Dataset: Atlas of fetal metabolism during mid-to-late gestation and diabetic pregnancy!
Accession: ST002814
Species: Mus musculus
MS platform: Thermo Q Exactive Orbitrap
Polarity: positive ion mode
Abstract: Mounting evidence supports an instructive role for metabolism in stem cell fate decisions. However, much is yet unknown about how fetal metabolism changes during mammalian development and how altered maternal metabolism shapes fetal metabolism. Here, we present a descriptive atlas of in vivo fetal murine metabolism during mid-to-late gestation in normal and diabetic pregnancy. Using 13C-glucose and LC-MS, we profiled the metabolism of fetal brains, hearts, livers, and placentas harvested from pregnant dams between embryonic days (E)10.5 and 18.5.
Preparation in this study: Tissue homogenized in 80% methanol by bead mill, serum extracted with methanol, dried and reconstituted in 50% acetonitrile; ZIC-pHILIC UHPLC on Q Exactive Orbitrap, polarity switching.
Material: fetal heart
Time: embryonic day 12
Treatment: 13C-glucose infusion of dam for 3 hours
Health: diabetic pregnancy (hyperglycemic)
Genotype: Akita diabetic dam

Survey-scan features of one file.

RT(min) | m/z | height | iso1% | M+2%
2.15 | 181.0621 | 1.3e5 | - | -
2.15 | 255.1585 | 8.8e4 | - | -
2.20 | 168.1226 | 2.2e5 | - | -
2.20 | 460.2811 | 2.1e5 | - | -
2.25 | 100.0759 | 2.1e5 | - | -
2.25 | 353.2651 | 1.6e5 | - | -
2.25 | 359.3146 | 7.6e4 | - | -
2.29 | 385.3413 | 2.1e5 | - | -
2.29 | 132.1017 | 1.5e5 | - | -
2.29 | 144.0652 | 1.3e5 | - | -
2.29 | 518.3383 | 6.5e4 | - | -
2.35 | 381.2963 | 2.3e5 | - | -
2.35 | 296.0979 | 1.6e5 | - | -
2.35 | 272.2940 | 1.4e5 | - | -
2.35 | 209.1574 | 1.2e5 | - | -
2.35 | 207.1222 | 1.2e5 | - | -
2.35 | 410.0962 | 6.9e4 | - | -
2.39 | 200.1522 | 6.8e4 | - | -
2.39 | 131.0701 | 5.2e4 | - | -
2.39 | 161.0918 | 5.2e4 | - | -
2.39 | 199.0963 | 4.3e4 | - | -
2.45 | 223.1170 | 2.4e5 | - | -
2.45 | 193.1563 | 2.2e5 | - | -
2.45 | 240.1433 | 1.8e5 | - | -
2.45 | 159.1125 | 1.2e5 | - | -
2.45 | 142.0860 | 1.2e5 | - | -
2.45 | 210.1334 | 6.6e4 | - | -
2.45 | 246.1330 | 4.5e4 | - | -
2.45 | 185.0804 | 4.1e4 | - | -
2.50 | 192.0685 | 1.7e5 | - | -
2.50 | 188.0915 | 9.6e4 | - | -
2.50 | 323.1092 | 7.6e4 | - | -
2.50 | 609.3436 | 5.0e4 | - | -
2.50 | 291.1906 | 4.3e4 | - | -
2.50 | 155.0812 | 4.1e4 | - | -
2.50 | 381.0892 | 4.1e4 | - | -
2.55 | 144.9819 | 2.7e5 | - | -
2.55 | 146.9800 | 1.3e5 | - | -
2.55 | 120.0655 | 6.7e4 | - | -
2.55 | 212.1044 | 5.7e4 | - | -
2.55 | 154.0495 | 5.5e4 | - | -
2.55 | 261.1202 | 4.4e4 | - | -
2.61 | 176.1277 | 1.5e5 | - | -
2.61 | 138.0547 | 1.0e5 | - | -
2.61 | 197.0569 | 5.7e4 | - | -
2.61 | 112.0758 | 5.6e4 | - | -
2.61 | 217.1065 | 5.4e4 | - | -
2.61 | 332.3301 | 4.9e4 | - | -
2.61 | 189.1131 | 4.3e4 | - | -
2.61 | 202.1483 | 3.9e4 | - | -
2.61 | 124.0967 | 3.2e4 | - | -
2.66 | 250.0927 | 1.4e5 | - | -
2.66 | 244.9968 | 1.1e5 | - | -
2.66 | 97.0399 | 1.0e5 | - | -
2.66 | 148.0965 | 6.5e4 | - | -
2.66 | 286.0230 | 6.2e4 | - | -
2.66 | 236.0721 | 5.0e4 | - | -
2.66 | 127.0560 | 3.7e4 | - | -
2.66 | 617.3194 | 2.9e4 | - | -
2.71 | 166.1071 | 1.1e5 | - | -
2.71 | 142.0608 | 3.7e4 | - | -
2.71 | 173.0807 | 3.3e4 | - | -
2.71 | 143.0700 | 2.7e4 | - | -
2.71 | 169.1332 | 2.2e4 | - | -
2.76 | 174.1121 | 2.6e5 | - | -
2.76 | 139.0499 | 1.1e5 | - | -
2.76 | 252.1084 | 5.5e4 | - | -
2.76 | 170.0921 | 5.2e4 | - | -
2.76 | 149.0805 | 4.9e4 | - | -
2.76 | 193.1070 | 3.5e4 | - | -
2.76 | 203.1022 | 3.5e4 | - | -
2.76 | 226.1278 | 2.5e4 | - | -
2.76 | 156.0651 | 2.3e4 | - | -
2.76 | 212.0324 | 2.1e4 | - | -
2.82 | 380.0858 | 2.6e5 | - | -
2.82 | 124.0392 | 1.9e5 | - | -
2.82 | 210.0791 | 1.2e5 | - | -
2.82 | 204.0686 | 7.9e4 | - | -
2.82 | 146.0267 | 3.8e4 | - | -
2.82 | 180.0652 | 2.6e4 | - | -
2.82 | 184.1693 | 1.9e4 | - | -
2.87 | 304.2989 | 7.7e4 | 26 | -
2.87 | 240.9996 | 5.3e4 | - | -
2.87 | 170.0808 | 4.5e4 | - | -
2.87 | 282.2653 | 4.2e4 | - | -
2.87 | 464.1431 | 3.6e4 | - | -
2.87 | 452.0867 | 3.3e4 | - | -
2.87 | 150.0547 | 2.1e4 | - | -
2.87 | 72.7029 | 2.0e4 | - | -
2.87 | 106.0864 | 1.8e4 | - | -
2.92 | 219.0179 | 2.3e5 | - | -
2.92 | 118.1227 | 1.2e5 | - | -
2.92 | 168.0652 | 1.0e5 | - | -
2.92 | 212.0837 | 7.0e4 | - | -
2.92 | 221.0148 | 6.8e4 | - | -
2.92 | 286.1023 | 3.5e4 | - | -
2.92 | 85.0652 | 3.5e4 | - | -
2.92 | 212.0806 | 3.2e4 | - | -
2.92 | 363.0591 | 2.2e4 | - | -
2.97 | 140.0339 | 2.3e5 | 8 | -
2.97 | 282.3339 | 7.8e4 | - | -
2.97 | 206.0805 | 3.6e4 | - | -
2.97 | 245.1488 | 3.4e4 | - | -
2.97 | 122.0236 | 3.3e4 | - | -
2.97 | 280.3169 | 2.8e4 | - | -
2.97 | 282.2986 | 2.7e4 | - | -
2.97 | 756.5509 | 2.6e4 | - | -
2.97 | 196.1175 | 2.6e4 | - | -
2.97 | 245.0584 | 2.5e4 | - | -
2.97 | 269.1598 | 2.1e4 | - | -
2.97 | 242.9967 | 1.8e4 | - | -
3.02 | 168.1016 | 1.7e5 | - | -
3.02 | 240.1013 | 1.6e5 | 19 | -
3.02 | 282.2950 | 8.2e4 | - | -
3.02 | 116.0707 | 7.8e4 | - | -
3.02 | 176.0914 | 6.2e4 | - | -
3.02 | 309.3254 | 5.1e4 | - | -
3.02 | 113.0598 | 4.6e4 | - | -
3.02 | 236.0442 | 4.3e4 | - | -
3.02 | 451.1628 | 4.0e4 | - | -
3.02 | 163.0498 | 3.2e4 | - | -
3.02 | 390.2221 | 3.2e4 | - | -
3.02 | 260.1598 | 2.9e4 | - | -
3.02 | 145.0969 | 2.8e4 | - | -
3.02 | 462.1493 | 2.6e4 | - | -
3.02 | 236.1122 | 2.2e4 | - | -
3.02 | 151.1115 | 1.9e4 | - | -
3.07 | 243.1026 | 1.2e5 | - | -
3.07 | 219.1334 | 3.4e4 | - | -
3.07 | 436.1954 | 2.4e4 | - | -
3.07 | 312.1291 | 1.9e4 | - | -
3.13 | 283.1029 | 5.8e4 | - | -
3.13 | 164.0914 | 4.0e4 | - | -
3.13 | 432.2365 | 2.6e4 | - | -
3.13 | 180.1015 | 2.4e4 | - | -
3.13 | 149.1363 | 2.3e4 | - | -
3.13 | 229.2352 | 2.1e4 | - | -
3.13 | 332.1845 | 2.1e4 | - | -
3.13 | 520.2306 | 1.9e4 | - | -
3.13 | 266.1383 | 1.8e4 | - | -
3.13 | 191.0699 | 1.5e4 | - | -
3.18 | 134.0810 | 1.7e5 | - | -
3.18 | 220.1382 | 2.2e4 | - | -
3.18 | 209.0807 | 2.0e4 | - | -
3.18 | 446.1941 | 1.8e4 | - | -
3.18 | 214.1795 | 1.6e4 | - | -
3.23 | 101.0600 | 1.3e5 | - | -
3.23 | 220.0291 | 5.6e4 | - | -
3.23 | 203.1103 | 2.6e4 | - | -
3.23 | 156.0288 | 2.1e4 | - | -
3.29 | 220.1548 | 1.2e5 | - | -
3.29 | 220.0783 | 7.8e4 | - | -
3.29 | 212.0577 | 6.0e4 | - | -
3.29 | 221.1151 | 4.8e4 | - | -
3.29 | 113.0347 | 3.3e4 | - | -
3.29 | 268.1485 | 3.0e4 | - | -
3.29 | 212.0539 | 2.4e4 | - | -
3.29 | 171.1377 | 2.1e4 | - | -
3.29 | 217.1794 | 1.5e4 | - | -
3.29 | 256.1749 | 1.1e4 | - | -
3.34 | 276.1798 | 1.3e5 | 14 | -
3.34 | 276.1950 | 4.8e4 | - | -
3.34 | 238.0928 | 4.6e4 | - | -
3.34 | 220.2051 | 4.5e4 | - | -
3.34 | 256.0582 | 4.1e4 | - | -
3.34 | 372.0766 | 2.1e4 | - | -
3.34 | 244.1900 | 2.0e4 | - | -
3.34 | 272.1166 | 1.8e4 | - | -
3.39 | 220.1086 | 9.6e4 | - | -
3.39 | 212.0862 | 7.1e4 | - | -
3.39 | 220.1612 | 3.6e4 | - | -
3.39 | 264.0811 | 3.5e4 | - | -
3.39 | 165.0859 | 3.4e4 | - | -
3.39 | 220.1350 | 2.7e4 | - | -
3.39 | 273.1195 | 2.6e4 | - | -
3.39 | 300.1288 | 2.0e4 | - | -
3.44 | 134.0268 | 2.5e5 | - | -
3.44 | 281.2943 | 2.2e5 | 17 | -
3.44 | 453.1863 | 1.9e5 | 19 | -
3.44 | 261.0280 | 1.4e5 | - | -
3.44 | 258.0731 | 1.1e5 | - | -
3.44 | 220.1062 | 1.1e5 | - | -
3.44 | 220.0316 | 8.1e4 | - | -
3.44 | 269.1002 | 7.2e4 | - | -
3.44 | 220.1263 | 5.5e4 | - | -
3.44 | 480.1939 | 4.8e4 | - | -
3.44 | 220.1317 | 4.0e4 | - | -
3.44 | 220.0710 | 3.9e4 | - | -
3.44 | 268.1539 | 3.6e4 | - | -
3.44 | 165.1132 | 3.6e4 | - | -
3.44 | 268.0548 | 3.4e4 | - | -
3.44 | 268.0882 | 3.2e4 | - | -
3.44 | 220.0997 | 2.7e4 | - | -
3.44 | 234.1499 | 2.3e4 | - | -
3.44 | 354.2838 | 2.2e4 | - | -
3.44 | 283.0099 | 1.8e4 | - | -
3.44 | 486.1863 | 1.7e4 | - | -
3.44 | 225.1226 | 1.6e4 | - | -
3.44 | 239.1749 | 1.5e4 | - | -
3.44 | 244.1036 | 1.5e4 | - | -
3.44 | 235.1688 | 1.3e4 | - | -
3.50 | 200.0914 | 2.1e5 | 14 | -
3.50 | 184.0964 | 1.0e5 | - | -
3.50 | 464.2049 | 8.0e4 | 21 | -
3.50 | 257.1486 | 5.8e4 | - | -
3.50 | 246.1138 | 5.6e4 | - | -
3.50 | 271.1131 | 4.8e4 | - | -
3.50 | 268.1181 | 3.5e4 | - | -
3.50 | 212.0514 | 3.1e4 | - | -
3.50 | 154.0440 | 3.0e4 | - | -
3.50 | 268.1153 | 3.0e4 | - | -
3.50 | 192.1681 | 1.9e4 | - | -
3.50 | 217.0815 | 1.5e4 | - | -
3.50 | 140.0703 | 1.5e4 | - | -
3.50 | 242.1381 | 1.4e4 | - | -
3.55 | 160.0965 | 2.5e5 | - | -
3.55 | 323.1802 | 1.7e5 | 17 | -
3.55 | 461.2091 | 1.6e5 | 20 | -
3.55 | 258.1077 | 1.1e5 | 13 | -
3.55 | 182.1019 | 4.2e4 | - | -
3.55 | 218.1020 | 4.1e4 | - | -
3.55 | 220.1029 | 4.1e4 | - | -
3.55 | 242.1121 | 2.9e4 | - | -
3.55 | 324.0906 | 2.7e4 | - | -
3.55 | 98.0233 | 2.5e4 | - | -
3.55 | 189.0866 | 1.9e4 | - | -
3.55 | 178.0352 | 1.7e4 | - | -
3.55 | 480.2301 | 1.6e4 | - | -
3.55 | 179.0910 | 1.6e4 | - | -
3.55 | 238.1796 | 1.6e4 | - | -
3.55 | 154.9899 | 1.6e4 | - | -
3.55 | 280.1619 | 1.5e4 | - | -
3.61 | 479.1905 | 2.4e5 | - | -
3.61 | 114.0550 | 1.3e5 | - | -
3.61 | 355.1712 | 1.0e5 | - | -
3.61 | 90.0554 | 4.9e4 | - | -
3.61 | 136.0802 | 4.5e4 | - | -
3.61 | 127.0154 | 4.2e4 | - | -
3.61 | 182.0557 | 3.1e4 | - | -
3.61 | 171.0760 | 2.8e4 | - | -
3.61 | 183.0414 | 2.7e4 | - | -
3.61 | 274.1642 | 2.4e4 | - | -
3.61 | 168.0321 | 2.3e4 | - | -
3.61 | 136.0761 | 2.3e4 | - | -
3.61 | 197.1281 | 2.1e4 | - | -
3.61 | 196.0634 | 1.8e4 | - | -
3.61 | 353.2058 | 1.3e4 | - | -
3.61 | 155.0448 | 1.2e4 | - | -
3.66 | 137.0586 | 1.3e5 | - | -
3.66 | 111.0554 | 6.6e4 | - | -
3.66 | 192.0862 | 5.8e4 | - | -
3.66 | 186.0757 | 2.8e4 | - | -
3.66 | 271.0932 | 2.7e4 | - | -
3.66 | 177.0542 | 2.2e4 | - | -
3.66 | 227.2112 | 1.8e4 | - | -
3.66 | 257.1123 | 1.8e4 | - | -
3.66 | 81.0452 | 1.8e4 | - | -
3.66 | 446.0686 | 1.5e4 | - | -
3.71 | 200.1641 | 1.1e5 | - | -
3.71 | 347.1484 | 7.4e4 | - | -
3.71 | 136.0435 | 7.3e4 | - | -
3.71 | 136.0781 | 6.3e4 | - | -
3.71 | 213.0517 | 5.3e4 | - | -
3.71 | 128.0705 | 4.6e4 | - | -
3.71 | 101.0712 | 4.1e4 | - | -
3.71 | 136.0563 | 4.0e4 | - | -
3.71 | 329.0040 | 2.9e4 | - | -
3.71 | 462.1889 | 2.9e4 | - | -
3.71 | 136.1041 | 2.6e4 | - | -
3.71 | 215.1022 | 2.4e4 | - | -
3.71 | 136.0828 | 2.4e4 | - | -
3.71 | 175.1074 | 2.3e4 | - | -
3.71 | 165.0754 | 2.1e4 | - | -
3.71 | 234.9817 | 1.8e4 | - | -
3.71 | 74.0970 | 1.8e4 | - | -
3.71 | 246.1442 | 1.7e4 | - | -
3.71 | 452.3201 | 1.5e4 | - | -
3.71 | 245.0948 | 1.4e4 | - | -
3.77 | 210.1333 | 1.1e5 | - | -
3.77 | 322.1014 | 4.2e4 | - | -
3.77 | 212.1361 | 3.2e4 | - | -
3.77 | 136.0693 | 2.2e4 | - | -
3.77 | 182.0478 | 2.0e4 | - | -
3.77 | 220.1901 | 1.8e4 | - | -
3.77 | 246.0967 | 1.5e4 | - | -
3.77 | 177.1117 | 1.4e4 | - | -
3.82 | 185.0569 | 1.4e5 | - | -
3.82 | 271.2735 | 1.0e5 | 19 | -
3.82 | 293.2577 | 6.7e4 | - | -
3.82 | 115.0866 | 5.4e4 | - | -
3.82 | 325.1529 | 4.5e4 | - | -
3.82 | 255.1435 | 3.7e4 | - | -
3.82 | 207.0390 | 3.5e4 | - | -
3.82 | 228.2681 | 2.9e4 | - | -
3.82 | 511.2066 | 2.5e4 | - | -
3.82 | 212.1112 | 2.4e4 | - | -
3.82 | 212.0743 | 2.3e4 | - | -
3.82 | 136.0399 | 2.1e4 | - | -
3.82 | 198.0428 | 1.9e4 | - | -
3.82 | 250.1279 | 1.8e4 | - | -
3.87 | 229.1540 | 2.5e5 | 12 | -
3.87 | 212.1268 | 1.2e5 | - | -
3.87 | 212.0643 | 6.5e4 | - | -
3.87 | 180.0321 | 6.4e4 | - | -
3.87 | 212.0113 | 5.5e4 | - | -
3.87 | 253.2630 | 4.4e4 | - | -
3.87 | 212.1081 | 3.2e4 | - | -
3.87 | 294.1536 | 3.1e4 | - | -
3.87 | 136.0658 | 2.9e4 | - | -
3.87 | 115.0633 | 2.5e4 | - | -
3.87 | 152.0373 | 2.4e4 | - | -
3.87 | 114.0793 | 2.3e4 | - | -
3.87 | 296.0884 | 2.2e4 | - | -
3.87 | 231.1425 | 2.1e4 | - | -
3.87 | 259.0777 | 2.0e4 | - | -
3.87 | 258.1538 | 1.9e4 | - | -
3.87 | 380.1902 | 1.9e4 | - | -
3.87 | 196.0800 | 1.9e4 | - | -
3.87 | 254.1226 | 1.8e4 | - | -
3.87 | 114.0339 | 1.5e4 | - | -
3.87 | 114.0621 | 1.4e4 | - | -
3.93 | 114.0551 | 1.9e5 | 9 | -
3.93 | 166.0725 | 1.8e5 | 9 | 8
3.93 | 226.0816 | 1.2e5 | - | -
3.93 | 166.0497 | 1.2e5 | - | -
3.93 | 166.0285 | 1.2e5 | 19 | -
3.93 | 573.1721 | 9.3e4 | 25 | -
3.93 | 212.0841 | 9.1e4 | - | -
3.93 | 166.1418 | 8.5e4 | 20 | -
3.93 | 385.1957 | 8.2e4 | - | -
3.93 | 198.0885 | 8.1e4 | - | -
3.93 | 382.1993 | 7.6e4 | - | -
3.93 | 237.0863 | 7.5e4 | - | -
3.93 | 149.0805 | 4.6e4 | - | -
3.93 | 190.0858 | 3.2e4 | - | -
3.93 | 350.1352 | 3.1e4 | - | -
3.93 | 505.2316 | 2.6e4 | - | -
3.93 | 652.3740 | 2.3e4 | - | -
3.93 | 208.1176 | 2.0e4 | - | -
3.93 | 211.1172 | 1.7e4 | - | -
3.93 | 117.0659 | 1.7e4 | - | -
3.93 | 235.1171 | 1.6e4 | - | -
3.93 | 234.1695 | 1.6e4 | - | -
3.93 | 415.2098 | 1.2e4 | - | -
3.98 | 332.1692 | 1.9e5 | 18 | -
3.98 | 193.0944 | 1.8e5 | - | -
3.98 | 298.1136 | 8.2e4 | - | -
3.98 | 210.0498 | 8.0e4 | - | -
3.98 | 167.0829 | 5.7e4 | - | -
3.98 | 404.2168 | 5.5e4 | 34 | -
3.98 | 103.0545 | 5.0e4 | - | -
3.98 | 188.0676 | 4.8e4 | - | -
3.98 | 149.0594 | 4.4e4 | - | -
3.98 | 118.0651 | 3.7e4 | - | -
3.98 | 131.0491 | 3.3e4 | - | -
3.98 | 421.1364 | 3.3e4 | - | -
3.98 | 241.1274 | 3.3e4 | - | -
3.98 | 207.1126 | 2.8e4 | - | -
3.98 | 336.1914 | 2.4e4 | - | -
3.98 | 136.0481 | 2.2e4 | - | -
3.98 | 781.2518 | 2.1e4 | - | -
3.98 | 472.1801 | 2.0e4 | - | -
3.98 | 229.2350 | 2.0e4 | - | -
3.98 | 147.1126 | 2.0e4 | - | -
3.98 | 149.1169 | 2.0e4 | - | -
3.98 | 418.1255 | 1.9e4 | - | -
3.98 | 181.0524 | 1.7e4 | - | -
4.03 | 166.0617 | 1.4e5 | 17 | -
4.03 | 166.0306 | 9.3e4 | - | -
4.03 | 166.1443 | 8.2e4 | 20 | -
4.03 | 270.1538 | 5.1e4 | - | -
4.03 | 227.1383 | 4.6e4 | - | -
4.03 | 199.1562 | 4.5e4 | - | -
4.03 | 166.1143 | 3.9e4 | - | -
4.03 | 330.0586 | 3.7e4 | - | -
4.03 | 324.1278 | 3.7e4 | - | -
4.03 | 205.0470 | 3.5e4 | - | -
4.03 | 198.1332 | 2.8e4 | - | -
4.03 | 356.1532 | 2.2e4 | - | -
4.03 | 143.1177 | 1.9e4 | - | -
4.03 | 248.0634 | 1.8e4 | - | -
4.03 | 327.1798 | 1.6e4 | - | -
4.03 | 277.1249 | 1.6e4 | - | -
4.03 | 144.0805 | 1.5e4 | - | -
4.03 | 361.1381 | 1.5e4 | - | -
4.03 | 131.0701 | 1.4e4 | - | -
4.03 | 151.0863 | 1.4e4 | - | -
4.09 | 148.1329 | 1.8e5 | - | -
4.09 | 252.1241 | 1.5e5 | - | -
4.09 | 446.2176 | 1.2e5 | 21 | -
4.09 | 302.1588 | 5.7e4 | - | -
4.09 | 400.1600 | 5.4e4 | - | -
4.09 | 328.1761 | 5.3e4 | - | -
4.09 | 258.0804 | 5.1e4 | - | -
4.09 | 329.0832 | 4.7e4 | - | -
4.09 | 478.1453 | 4.0e4 | - | -
4.09 | 137.0379 | 3.8e4 | - | -
4.09 | 71.0497 | 3.5e4 | - | -
4.09 | 263.1093 | 3.5e4 | - | -
4.09 | 251.1277 | 3.3e4 | - | -
